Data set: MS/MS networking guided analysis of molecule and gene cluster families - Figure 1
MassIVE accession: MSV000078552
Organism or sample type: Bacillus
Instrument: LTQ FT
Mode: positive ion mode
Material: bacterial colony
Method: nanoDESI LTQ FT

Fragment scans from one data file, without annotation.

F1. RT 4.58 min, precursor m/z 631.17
Abundant [over 40%]: 354.420, 427.330, 612.359, 613.360
Less abundant [10 to 40%]: 288.134, 355.433, 428.421, 468.270, 483.352, 498.362, 502.251, 511.429, 514.469, 515.390, 516.545, 539.875, 541.236, 542.331, 570.283, 573.116, 586.366, 587.265, 595.311, 614.293, 620.787, 621.743, 622.808
Low abundance [up to 10%]: 417.348, 469.294, 499.275, 500.168, 501.191, 510.283, 549.245, 557.564, 585.446

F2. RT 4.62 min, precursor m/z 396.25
Abundant [over 40%]: 377.211, 378.207, 379.221
Less abundant [10 to 40%]: 233.162, 234.205, 249.206, 264.120, 265.108, 266.218, 267.104, 268.216, 280.267, 281.312, 282.159, 283.242, 284.302, 298.259, 305.303, 306.156, 307.124, 337.246, 349.180, 350.280, 351.161, 352.289, 353.267, 359.296, 360.381, 361.275, 369.301, 380.213, 388.408
Low abundance [up to 10%]: 263.104, 279.287, 335.235, 385.686

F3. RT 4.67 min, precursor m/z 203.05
Abundant [over 40%]: 86.097, 184.170, 185.133
Less abundant [10 to 40%]: 143.094, 158.163, 161.178, 175.108, 186.113
Low abundance [up to 10%]: 115.097, 135.070, 138.971, 144.124, 166.120, 172.934, 174.184, 178.911, 179.909, 191.968

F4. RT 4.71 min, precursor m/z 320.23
Abundant [over 40%]: 204.166, 301.192, 302.203, 303.275
Less abundant [10 to 40%]: 229.136, 261.164, 274.248, 275.289, 283.139, 310.879
Low abundance [up to 10%]: 186.043, 188.190, 201.188, 205.203, 211.255, 215.164, 221.178, 230.162, 231.188, 245.253, 259.221, 260.215, 262.266, 273.243, 276.313, 278.225, 284.150, 310.138, 311.896

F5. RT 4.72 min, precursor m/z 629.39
Abundant [over 40%]: 426.365
Less abundant [10 to 40%]: 304.232, 354.292, 610.291, 611.320, 612.321
Low abundance [up to 10%]: 223.086, 375.301, 390.418, 417.297, 427.308, 466.391, 467.246, 482.277, 497.188, 498.221, 507.314, 509.255, 513.311, 516.464, 539.361, 557.392, 569.177, 584.367, 585.354, 592.416, 593.397, 618.795, 619.810, 620.445

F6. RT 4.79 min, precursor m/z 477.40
Abundant [over 40%]: 305.168, 365.196, 387.121, 458.276, 459.300, 460.257
Less abundant [10 to 40%]: 207.043, 263.304, 278.139, 329.299, 347.135, 348.221, 361.230, 363.217, 364.161, 378.213, 416.281, 432.216, 434.341, 467.662, 468.450, 469.377
Low abundance [up to 10%]: 313.383, 314.334, 316.324, 330.366, 359.226, 360.330, 377.230, 388.303, 403.261, 433.339, 440.336, 441.316, 442.358, 461.282

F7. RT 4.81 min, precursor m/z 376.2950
Abundant [over 40%]: 359.275, 360.273
Less abundant [10 to 40%]: 175.119, 197.141, 213.227, 230.047, 246.130, 261.209, 262.220, 265.208, 287.229, 288.210, 303.835, 314.217, 315.320, 331.331, 333.294, 341.186, 361.270, 362.326, 369.288, 370.090
Low abundance [up to 10%]: 217.271, 231.261, 244.208, 245.018, 247.168, 259.148, 263.214, 302.210, 317.371, 332.295, 334.266, 343.259, 346.422, 348.305

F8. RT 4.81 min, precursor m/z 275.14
Abundant [over 40%]: 256.197, 257.221
Less abundant [10 to 40%]: 154.054, 157.187, 185.076, 215.172, 229.268, 238.085, 239.235, 258.218
Low abundance [up to 10%]: 84.104, 118.062, 129.154, 130.096, 143.164, 156.084, 158.147, 176.210, 184.172, 186.108, 199.201, 202.154, 212.235, 214.161, 217.121, 226.260, 228.204, 240.295, 246.196, 247.143, 251.747, 259.282

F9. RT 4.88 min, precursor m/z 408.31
Abundant [over 40%]: 250.227, 266.276, 362.351, 389.148, 390.170, 391.181
Less abundant [10 to 40%]: 213.243, 228.210, 246.279, 248.219, 249.236, 261.298, 277.152, 287.255, 294.186, 295.245, 310.332, 318.219, 324.295, 354.335, 364.216, 371.443, 372.281, 398.348, 399.657
Low abundance [up to 10%]: 222.261, 245.263, 278.255, 293.224, 317.380, 319.249, 323.265, 347.314, 350.132, 377.155, 400.475

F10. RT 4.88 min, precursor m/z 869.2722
Abundant [over 40%]: 706.276, 808.369, 849.689, 850.456
Less abundant [10 to 40%]: 543.491, 545.214, 688.425, 705.510, 707.226, 721.522, 748.195, 753.597, 796.781, 807.555, 809.342, 810.252, 824.715, 851.393, 852.215, 859.140
Low abundance [up to 10%]: 526.287, 527.563, 544.306, 648.549, 687.441, 735.262, 739.300, 766.037, 787.212, 804.588, 805.784, 825.610, 832.498, 838.457, 840.321, 852.886

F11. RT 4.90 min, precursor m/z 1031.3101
Abundant [over 40%]: 868.311, 970.285, 971.259
Less abundant [10 to 40%]: 705.291, 706.305, 850.279, 867.556, 869.396, 910.310, 972.245, 1012.365, 1013.374
Low abundance [up to 10%]: 671.315, 699.294, 700.300, 707.231, 827.389, 851.402, 870.488, 899.970, 911.311, 912.897, 928.358, 969.276, 986.209, 1014.390

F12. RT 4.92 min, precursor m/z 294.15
Abundant [over 40%]: 276.167
Less abundant [10 to 40%]: 203.109, 206.184, 247.209, 275.193, 277.187
Low abundance [up to 10%]: 88.110, 122.100, 196.150, 248.219, 249.170, 284.177, 285.038

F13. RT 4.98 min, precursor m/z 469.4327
Abundant [over 40%]: 450.296, 451.263, 452.290
Less abundant [10 to 40%]: 229.290, 256.123, 290.327, 306.142, 307.123, 308.253, 322.201, 336.191, 338.209, 339.221, 340.156, 350.307, 351.236, 354.239, 355.417, 356.403, 424.252, 425.286, 433.220, 453.397, 459.659
Low abundance [up to 10%]: 341.177, 378.235, 379.229, 381.263, 397.398, 406.266, 407.266, 408.397, 409.192, 411.181, 423.329, 432.215

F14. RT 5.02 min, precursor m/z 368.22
Abundant [over 40%]: 349.232, 350.292
Less abundant [10 to 40%]: 181.031, 203.095, 205.170, 210.214, 239.262, 254.315, 278.167, 305.373, 307.210, 332.277, 351.286
Low abundance [up to 10%]: 140.180, 206.153, 209.057, 226.134, 237.230, 248.239, 251.173, 253.255, 270.266, 279.166, 293.194, 297.208, 306.187, 308.156, 321.098, 322.221, 323.303, 325.223, 331.262, 333.314, 338.301, 347.109, 359.263

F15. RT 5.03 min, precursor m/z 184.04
Abundant [over 40%]: 165.140, 166.103
Less abundant [10 to 40%]: 140.132, 167.110
Low abundance [up to 10%]: 142.063, 147.190, 155.096, 156.101, 175.178

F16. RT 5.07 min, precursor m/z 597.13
Abundant [over 40%]: 434.229, 515.370, 578.258, 579.260, 587.612
Less abundant [10 to 40%]: 344.157, 353.206, 425.361, 426.376, 435.220, 450.350, 467.339, 468.252, 481.262, 482.328, 483.278, 484.210, 506.194, 507.134, 516.375, 528.273, 550.201, 551.393, 552.345, 553.373, 560.254, 561.380, 566.799, 580.209, 586.578
Low abundance [up to 10%]: 345.171, 463.327, 465.341, 469.209, 535.434, 565.713

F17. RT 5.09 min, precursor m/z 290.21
Abundant [over 40%]: 271.270, 272.199
Less abundant [10 to 40%]: 105.108, 175.190, 199.142, 200.164, 201.078, 229.139, 230.198, 243.114, 244.116, 245.235, 246.197, 254.207, 273.186, 280.181, 280.832
Low abundance [up to 10%]: 128.115, 129.161, 130.121, 140.156, 157.203, 158.122, 170.194, 176.092, 177.057, 203.195, 215.190, 216.045, 219.179, 225.284, 228.199, 231.261, 253.105, 255.202

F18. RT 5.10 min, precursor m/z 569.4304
Abundant [over 40%]: 550.290, 551.302, 559.594
Less abundant [10 to 40%]: 226.240, 406.220, 407.323, 440.152, 453.302, 455.365, 456.243, 478.266, 508.298, 509.194, 510.323, 524.258, 525.337, 532.211, 533.411, 552.349
Low abundance [up to 10%]: 340.212, 347.178, 365.111, 421.329, 435.393, 436.237, 452.683, 454.530, 463.431, 467.388, 469.277, 470.547, 479.107, 496.430, 506.375, 522.137, 540.406

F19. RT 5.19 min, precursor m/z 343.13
Abundant [over 40%]: 213.096, 325.182
Less abundant [10 to 40%]: 163.100, 269.094, 324.235, 326.323
Low abundance [up to 10%]: 173.217, 241.275, 270.169, 295.279, 297.353, 334.416

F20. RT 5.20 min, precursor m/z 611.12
Abundant [over 40%]: 592.301, 593.305
Less abundant [10 to 40%]: 283.244, 355.234, 382.088, 445.153, 448.307, 449.229, 481.253, 482.221, 495.230, 498.275, 509.445, 520.192, 527.228, 543.253, 550.285, 565.001, 566.346, 567.423, 574.101, 575.371, 591.694, 594.319, 601.557, 602.609
Low abundance [up to 10%]: 325.271, 453.405, 464.350, 479.383, 480.320, 496.312, 548.310, 556.219, 580.372, 600.768

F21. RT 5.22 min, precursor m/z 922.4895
Abundant [over 40%]: 609.286, 623.353, 902.623, 903.486, 904.492
Less abundant [10 to 40%]: 412.404, 464.375, 481.319, 552.233, 592.179, 624.354, 646.346, 774.444, 789.500, 792.550, 858.608, 875.623, 876.558, 877.520, 878.563, 905.453
Low abundance [up to 10%]: 463.290, 605.889, 610.384, 642.269, 647.395, 718.498, 771.417, 775.476, 793.532, 831.145, 833.360, 884.702, 885.572, 886.414, 893.555

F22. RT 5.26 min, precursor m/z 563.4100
Abundant [over 40%]: 544.263, 545.298
Less abundant [10 to 40%]: 401.264, 434.197, 447.339, 448.377, 518.393, 526.295, 546.122, 553.345
Low abundance [up to 10%]: 220.237, 332.074, 397.210, 400.229, 415.375, 428.349, 430.331, 431.315, 432.241, 433.244, 445.323, 463.199, 472.159, 473.241, 474.420, 482.094, 483.129, 488.207, 500.289, 502.146, 505.343, 527.316, 532.339, 553.959, 554.611, 556.531

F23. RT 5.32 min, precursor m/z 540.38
Abundant [over 40%]: 521.305, 522.297, 523.255, 530.193, 531.225
Less abundant [10 to 40%]: 197.146, 359.200, 365.234, 377.181, 378.203, 379.307, 406.312, 408.221, 409.187, 411.206, 419.187, 424.343, 425.382, 426.337, 427.295, 449.258, 450.296, 459.250, 479.168, 481.300, 482.449, 493.320, 494.557, 495.296, 496.224, 497.292, 503.286, 504.292, 531.906
Low abundance [up to 10%]: 420.220, 478.303

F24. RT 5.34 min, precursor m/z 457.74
Abundant [over 40%]: 438.306, 439.234, 440.210, 449.195
Less abundant [10 to 40%]: 229.265, 245.181, 316.169, 343.215, 398.377, 421.246, 435.697, 441.248, 448.071, 449.863
Low abundance [up to 10%]: 244.227, 246.202, 294.336, 296.186, 310.058, 323.260, 327.293, 341.280, 342.283, 344.245, 355.263, 359.278, 367.433, 368.363, 381.325, 396.468, 412.261, 413.316, 422.309, 426.898, 434.720, 436.409

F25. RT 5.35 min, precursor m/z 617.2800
Abundant [over 40%]: 557.224, 558.289, 598.297, 599.308
Less abundant [10 to 40%]: 454.232, 455.229, 497.235, 527.151, 556.457, 559.263, 572.340, 573.325, 581.405, 600.363, 601.421, 605.470, 607.495, 608.458, 609.435
Low abundance [up to 10%]: 275.197, 402.964, 407.198, 445.027, 470.157, 500.278, 518.423, 523.489, 533.511, 535.242, 536.133, 541.409, 543.329, 571.088, 574.301, 580.373, 586.213

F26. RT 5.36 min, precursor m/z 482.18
Abundant [over 40%]: 463.247, 464.278, 472.055
Less abundant [10 to 40%]: 319.182, 392.099, 437.212, 438.232, 445.139, 446.239, 465.324, 473.046
Low abundance [up to 10%]: 268.303, 301.216, 320.207, 336.349, 349.155, 350.241, 353.239, 364.357, 365.385, 366.254, 367.232, 368.185, 369.199, 383.307, 391.156, 393.277, 411.362, 419.318, 420.391, 422.213, 425.358, 435.005, 436.144, 439.117, 454.335

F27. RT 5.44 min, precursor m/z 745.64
Abundant [over 40%]: 421.341, 583.375, 726.356, 727.423
Less abundant [10 to 40%]: 347.232, 402.469, 420.731, 484.283, 509.290, 568.586, 582.766, 593.600, 598.366, 611.242, 616.314, 617.357, 629.428, 631.518, 663.427, 673.470, 683.438, 697.371, 700.194, 701.301, 708.535, 716.081, 728.421, 735.691
Low abundance [up to 10%]: 378.244, 530.361, 643.253, 680.499, 691.635, 707.282, 710.452, 715.063

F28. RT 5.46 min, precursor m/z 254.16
Abundant [over 40%]: 194.216, 195.178, 237.158
Less abundant [10 to 40%]: 235.131, 236.120
Low abundance [up to 10%]: 207.127, 220.181

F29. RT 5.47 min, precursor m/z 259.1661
Abundant [over 40%]: 213.245, 240.213, 241.236, 242.169
Less abundant [10 to 40%]: 169.164, 195.251, 199.243, 214.270, 215.151, 222.205, 223.255
Low abundance [up to 10%]: 123.049, 140.167, 141.176, 142.139, 166.058, 196.108, 197.177, 210.166, 211.160, 216.162, 224.148, 232.213, 243.222, 251.191

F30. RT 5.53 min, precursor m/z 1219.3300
Abundant [over 40%]: 888.225, 1021.439, 1056.469, 1099.812, 1119.062, 1182.197, 1196.397, 1199.366, 1200.047, 1201.370
Less abundant [10 to 40%]: 509.501, 551.397, 607.349, 678.591, 713.806, 723.154, 749.658, 769.502, 775.474, 794.731, 921.079, 931.344, 932.240, 985.958, 995.405, 1029.120, 1039.564, 1058.487, 1118.002, 1158.815, 1160.353, 1175.457, 1183.097, 1192.578, 1202.424, 1203.437
